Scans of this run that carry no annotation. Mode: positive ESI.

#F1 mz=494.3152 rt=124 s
116.9700:14 195.0358:100 282.2763:8 300.2925:4 494.3159:21

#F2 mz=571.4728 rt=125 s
89.0614:16 133.0862:27 134.0897:7 177.1121:16 178.1171:6 221.1357:4 283.1734:4 327.2024:4 371.2269:69 372.2292:100 554.4295:21

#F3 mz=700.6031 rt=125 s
264.2660:5 282.2799:100 300.2916:82 365.3376:6 383.2245:5 473.2592:22 491.2256:8 504.3417:6 506.3292:9 506.3624:75 532.3411:81 580.2345:6 700.6010:54

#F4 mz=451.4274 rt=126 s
59.0650:11 100.1136:51 335.2922:26 352.3188:100 451.4249:61

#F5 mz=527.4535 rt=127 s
89.0604:19 133.0857:34 134.0908:11 177.1130:16 178.1157:7 283.1751:6 327.2005:97 328.2037:100 454.1242:15 492.3604:5 510.1868:31 510.4094:31

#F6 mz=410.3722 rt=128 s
59.0636:61 149.0240:23 279.1573:4 352.3132:4 393.2272:7 410.3735:100

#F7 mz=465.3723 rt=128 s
173.0223:8 198.0601:4 292.3018:14 293.3026:100 310.3143:13 311.3138:69 391.2816:14 447.3053:71

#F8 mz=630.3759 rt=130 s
100.1135:14 119.0863:15 133.0654:4 263.1278:7 307.1183:2 397.2000:8 411.1799:4 531.2723:46 630.3748:100

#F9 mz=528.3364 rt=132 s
86.0996:1 104.1092:4 133.0824:2 177.1153:3 327.2112:4 328.2096:5 329.2129:6 455.1388:5 469.2675:35 511.1897:22 528.3370:100

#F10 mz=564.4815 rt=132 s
100.1176:7 184.0726:6 195.0342:6 293.3058:5 409.1655:4 441.1997:25 442.2130:7 443.2125:30 447.3001:5 464.3113:8 465.3025:11 465.3193:20 465.3749:5 502.2581:13 502.2761:14 503.2648:8 504.2028:9 504.2656:23 506.3568:100 547.2469:8 547.2822:7 547.3254:17 564.4840:58

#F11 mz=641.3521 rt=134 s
111.0930:84 195.0327:15 361.2912:5 464.3107:17 641.3494:100

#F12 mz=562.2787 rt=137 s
161.9644:4 441.2066:100 459.2148:14 502.2588:100 562.2756:24

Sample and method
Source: Mus musculus
Sample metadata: material: sciatic nerve; method: QTOF positive mode; treatment: high-fat diet (54% kcal lard); strain: BL6 (C57BL/6J); time: 36 weeks of age; genotype: db/+ heterozygote
Study: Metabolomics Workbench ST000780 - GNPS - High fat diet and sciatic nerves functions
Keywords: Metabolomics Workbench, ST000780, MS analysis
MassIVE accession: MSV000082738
